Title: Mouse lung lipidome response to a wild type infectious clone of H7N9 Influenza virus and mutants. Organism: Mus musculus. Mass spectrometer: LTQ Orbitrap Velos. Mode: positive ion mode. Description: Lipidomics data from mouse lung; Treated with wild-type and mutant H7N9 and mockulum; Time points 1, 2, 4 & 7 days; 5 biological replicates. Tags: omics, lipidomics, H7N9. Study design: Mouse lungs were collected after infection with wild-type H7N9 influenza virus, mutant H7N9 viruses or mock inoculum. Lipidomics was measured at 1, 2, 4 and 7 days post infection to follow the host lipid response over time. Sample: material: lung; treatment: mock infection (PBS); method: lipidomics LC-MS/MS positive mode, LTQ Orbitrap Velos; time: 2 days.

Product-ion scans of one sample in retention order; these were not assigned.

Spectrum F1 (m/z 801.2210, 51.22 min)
<pre>
184.0444=100
195.0527=5
449.3400=4
478.6696=5
479.4570=5
490.2228=5
498.3901=5
499.3892=4
568.3096=5
582.6135=4
615.7271=4
629.7184=30
630.6619=17
659.6768=44
660.6469=36
677.6315=7
703.6571=5
707.6345=5
727.7172=9
738.7684=6
741.5437=56
742.5267=66
743.4933=17
755.7465=5
756.7098=10
757.6974=12
765.6560=5
782.6975=30
783.7484=60
784.7827=7
</pre>

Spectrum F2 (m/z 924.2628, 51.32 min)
<pre>
223.1399=6
281.2756=9
297.1102=5
300.1161=7
341.0558=12
355.1865=23
357.2325=6
371.1992=17
372.1702=5
429.2060=39
445.1644=8
519.2477=6
520.5128=7
526.4857=5
581.4490=5
582.4974=5
665.6379=4
676.5753=5
780.9286=18
782.4900=5
813.3390=4
837.6881=6
851.7283=9
856.6599=4
861.7301=5
864.8452=9
878.7490=7
882.7372=6
889.2625=100
889.8888=5
893.0129=6
905.9534=11
906.9229=14
</pre>

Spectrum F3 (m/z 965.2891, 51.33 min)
<pre>
340.2759=35
359.3383=21
428.9445=11
498.4542=20
521.1963=11
552.6149=14
558.4158=12
565.5344=12
613.5521=21
646.6345=12
652.7020=12
657.7129=13
676.6675=15
682.6324=10
704.6754=14
740.6719=15
743.9094=16
747.8049=12
769.7191=16
780.5515=17
781.6510=40
782.7053=32
819.5973=14
873.6754=22
888.6644=16
891.5742=13
902.8978=14
906.2291=56
911.7457=19
920.5437=11
929.8547=13
930.8967=11
935.5620=12
947.0175=53
947.8241=100
948.7950=52
</pre>

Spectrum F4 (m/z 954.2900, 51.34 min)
<pre>
252.0052=6
267.0513=8
268.1105=8
269.1591=5
281.1536=6
283.1129=8
295.1442=5
297.2029=8
341.0612=20
343.0403=8
355.1025=54
356.0845=19
357.2106=31
371.2081=29
372.1787=11
373.0554=7
429.0610=100
430.1149=49
431.1659=49
446.1344=12
447.3673=5
503.2766=4
505.1519=8
594.1023=5
652.1980=5
824.8040=7
890.3358=6
891.4098=41
910.2573=5
938.3196=5
</pre>

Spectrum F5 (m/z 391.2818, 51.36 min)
<pre>
113.0765=30
148.9617=95
166.9697=22
261.0112=24
279.1178=100
373.2989=8
</pre>

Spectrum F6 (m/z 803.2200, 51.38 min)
<pre>
184.0103=100
421.4556=7
541.6774=5
564.6688=5
604.4990=10
617.5896=19
618.7768=32
619.5593=9
620.7496=19
632.7753=6
637.6278=5
661.6167=7
662.6373=13
671.0172=5
674.7183=12
677.9498=8
678.5717=10
679.6027=10
715.6498=9
728.8816=8
732.6205=5
733.7332=6
739.8180=8
742.6711=8
743.5858=66
744.7012=89
745.5413=41
757.6315=10
759.6698=15
760.6237=5
767.7874=6
768.6099=8
774.2040=5
784.7743=40
785.8354=79
786.7836=8
</pre>

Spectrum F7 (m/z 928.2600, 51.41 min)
<pre>
268.9193=8
281.1399=11
355.2037=11
356.9756=10
359.0844=8
429.0931=17
430.3140=13
431.1288=23
432.2609=16
437.0902=4
447.0426=6
448.1849=8
449.2049=4
521.0061=8
568.4785=8
580.4426=6
595.1084=5
641.0450=9
674.4778=6
744.6572=5
782.6052=10
828.6761=7
870.8723=8
893.1414=100
894.7454=10
910.7668=16
911.6145=9
</pre>

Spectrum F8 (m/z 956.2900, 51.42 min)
<pre>
222.9215=7
267.0265=7
267.9438=9
281.0344=17
283.0667=10
341.0399=35
355.1428=87
356.2462=32
357.0912=100
358.1169=24
371.1149=15
372.1450=10
373.1862=11
375.1434=15
429.1969=38
430.2048=32
431.1554=48
432.1630=25
433.0872=12
446.0972=9
449.0715=11
503.3704=10
506.1095=11
507.4353=10
520.3256=8
540.2679=10
566.5161=16
629.5524=8
653.2380=19
871.6052=11
892.4087=19
893.2450=84
894.9432=14
895.7385=34
897.9299=7
920.0288=9
</pre>

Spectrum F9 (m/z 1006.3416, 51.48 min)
<pre>
264.1776=21
379.2646=22
396.1055=24
429.1053=20
430.1509=22
455.2747=36
467.2018=23
499.4720=14
575.8007=28
589.5215=24
602.3745=26
603.5363=20
616.7920=31
631.6384=21
645.3166=15
666.6665=16
669.3579=48
725.4921=17
749.8887=18
775.7610=22
782.8049=42
791.7596=17
824.7451=29
843.7477=17
880.0658=48
883.0555=26
887.9586=24
910.5048=24
917.6305=15
918.4272=30
922.0118=18
926.9535=38
949.5945=49
973.3962=19
988.9308=19
989.7524=100
</pre>

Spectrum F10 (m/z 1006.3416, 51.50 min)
<pre>
252.1443=16
307.3788=23
328.2701=18
396.4678=25
408.3057=31
410.3763=65
522.5289=29
545.2902=38
583.5429=15
585.7259=57
586.6516=23
633.4719=15
634.4005=22
636.4686=26
653.0657=41
669.0558=40
722.4899=15
726.1281=23
742.6720=18
754.8895=17
759.6326=17
762.5634=16
781.6063=69
802.8987=45
812.1256=22
870.9869=19
889.8125=17
917.7274=29
943.8978=70
944.6979=16
945.6066=100
947.5236=76
948.9967=23
978.3204=85
988.2849=75
989.1818=64
</pre>

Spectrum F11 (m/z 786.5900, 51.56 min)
<pre>
184.0292=100
185.0126=25
186.0502=6
743.4689=14
</pre>

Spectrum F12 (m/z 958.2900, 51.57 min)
<pre>
269.0073=26
343.0081=19
355.2875=14
356.1225=31
357.2055=65
358.2050=30
360.0658=14
371.9088=31
373.1766=27
397.2503=15
430.2732=39
431.1414=100
432.1407=70
433.1580=77
434.2080=50
447.2886=59
448.2204=18
450.0958=17
482.3138=25
522.4771=31
530.3355=13
595.1808=18
672.2150=16
754.5702=29
775.7950=25
780.6558=25
808.6193=13
828.8236=15
860.4963=24
870.8584=20
884.3993=27
895.3569=58
897.6846=54
936.6375=20
940.1859=36
940.9694=34
</pre>

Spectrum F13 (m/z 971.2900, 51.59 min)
<pre>
337.7250=5
346.1530=6
355.1100=15
369.4360=23
401.1948=26
430.9589=52
481.4379=9
512.0439=10
568.6993=14
570.6476=21
639.1948=15
654.9596=14
708.8131=20
755.5945=16
760.6388=17
782.8925=18
785.8016=21
797.8066=34
831.4323=11
882.8859=33
883.8279=15
911.0179=30
912.5836=15
923.8781=66
925.7408=16
928.6534=13
935.7330=27
944.5880=30
953.2318=37
954.2250=32
955.2422=100
</pre>

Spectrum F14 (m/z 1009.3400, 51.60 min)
<pre>
251.1224=10
311.3607=40
409.2054=9
462.2760=11
478.3380=22
558.0309=32
633.5161=30
669.7021=21
683.4679=25
728.9165=25
731.7987=9
736.6156=15
752.5573=10
754.3236=9
769.4376=11
785.2910=11
795.0767=15
807.6268=15
811.8416=16
825.5330=13
851.8696=20
879.5397=30
886.0319=20
890.8436=25
902.0214=20
908.8645=24
918.8547=18
947.4847=12
948.7878=38
949.8805=29
951.0288=47
951.9056=22
973.9181=19
991.0519=47
991.8076=100
992.7983=82
</pre>

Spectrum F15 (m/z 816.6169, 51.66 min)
<pre>
184.0064=43
629.6971=6
630.6505=8
631.6125=100
675.5636=41
757.5171=7
758.6174=37
772.3881=4
797.8347=5
798.6903=21
</pre>

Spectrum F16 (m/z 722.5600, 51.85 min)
<pre>
184.0722=100
185.0758=25
186.0765=12
</pre>

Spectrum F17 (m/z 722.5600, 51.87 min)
<pre>
184.0432=100
185.0498=32
186.0462=13
362.3313=8
364.2496=10
598.5940=30
677.7043=4
704.6914=5
</pre>

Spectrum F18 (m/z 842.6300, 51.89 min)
<pre>
655.6732=10
656.7181=16
657.6696=100
701.5734=9
782.5549=5
783.5481=17
784.6584=30
824.4924=8
</pre>

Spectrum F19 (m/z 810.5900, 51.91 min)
<pre>
184.0237=100
184.9984=18
186.0522=5
222.0213=5
625.5933=21
709.6335=5
750.5916=8
751.5757=16
792.7704=5
</pre>

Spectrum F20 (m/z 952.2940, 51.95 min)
<pre>
221.0468=7
267.0933=10
281.1235=22
325.0427=10
341.0839=34
355.0737=68
371.0015=41
429.2073=100
445.1852=28
503.1889=9
572.4583=4
577.2573=8
582.3227=5
651.0511=11
696.4783=6
747.8533=5
754.9767=6
792.6377=7
806.6481=37
834.3580=7
873.3400=5
886.8522=5
887.8940=4
889.2819=35
892.0022=6
892.6621=6
893.8077=11
906.3190=5
934.0328=20
</pre>

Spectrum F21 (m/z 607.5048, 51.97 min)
<pre>
225.2124=4
227.2584=4
266.2425=5
267.2234=4
279.2122=100
291.2971=4
311.2567=4
413.3473=4
495.4521=6
533.6382=5
547.2843=5
551.3957=44
561.7972=8
571.4660=5
589.6351=39
590.5748=11
</pre>

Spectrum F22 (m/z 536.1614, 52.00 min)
<pre>
147.0652=4
149.0444=62
167.0548=15
221.0837=14
223.0628=12
225.0421=5
239.0942=7
281.0503=80
282.0507=11
299.0609=100
300.0615=15
326.9646=7
341.0169=12
344.9753=26
345.9756=5
359.0275=18
415.0352=50
416.0359=12
</pre>

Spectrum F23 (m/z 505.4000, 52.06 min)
<pre>
221.0875=17
222.1565=8
223.0573=14
280.9974=76
282.0545=36
282.9839=100
283.9758=10
301.0829=8
341.1074=6
343.0272=23
415.0774=10
416.1158=14
416.9892=49
431.3137=5
445.3203=8
460.2524=13
487.5277=39
488.5911=11
498.0538=5
</pre>

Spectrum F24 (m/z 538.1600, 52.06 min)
<pre>
281.0353=10
282.0367=5
283.0311=14
505.1443=40
520.5229=9
521.1489=100
521.7801=5
</pre>

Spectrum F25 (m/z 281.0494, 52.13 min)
<pre>
265.0182=13
266.9979=2
281.0497=100
</pre>

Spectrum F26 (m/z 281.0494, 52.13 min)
<pre>
123.0331=7
151.1356=5
169.0776=5
189.1692=4
221.1409=6
223.2182=11
225.2070=9
235.1732=8
239.1659=6
245.2353=15
262.1656=7
263.1626=100
264.2191=13
</pre>

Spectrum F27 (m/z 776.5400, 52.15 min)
<pre>
385.3102=18
386.3116=33
387.3393=21
390.3128=72
391.3099=100
392.3140=56
605.6260=7
635.5845=5
757.6442=6
758.6444=31
</pre>

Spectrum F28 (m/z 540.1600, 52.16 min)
<pre>
149.0440=59
150.0426=13
151.0408=47
167.0547=12
168.0533=4
169.0510=10
221.0834=5
222.0828=5
223.0775=10
225.0584=7
227.0400=5
241.0904=5
281.0497=21
282.0497=19
283.0467=73
284.0475=24
285.0437=28
299.0598=29
300.0603=27
301.0571=100
302.0576=35
303.0549=39
343.0147=8
345.0112=8
346.9726=19
347.9722=10
348.9690=20
361.0251=12
362.0233=8
363.0211=13
417.0325=24
418.0318=20
419.0298=65
507.0986=4
</pre>

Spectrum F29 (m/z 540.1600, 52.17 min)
<pre>
283.0103=12
284.0090=4
285.0009=5
507.1511=37
522.5366=7
523.1790=100
</pre>

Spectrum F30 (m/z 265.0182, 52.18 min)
<pre>
123.0444=7
149.0579=8
152.0621=5
163.1680=4
181.1545=6
189.2059=6
191.2147=4
207.2222=11
221.1725=5
223.1272=6
229.1901=15
237.2948=8
246.1249=6
247.2590=100
248.0605=5
254.9505=5
</pre>
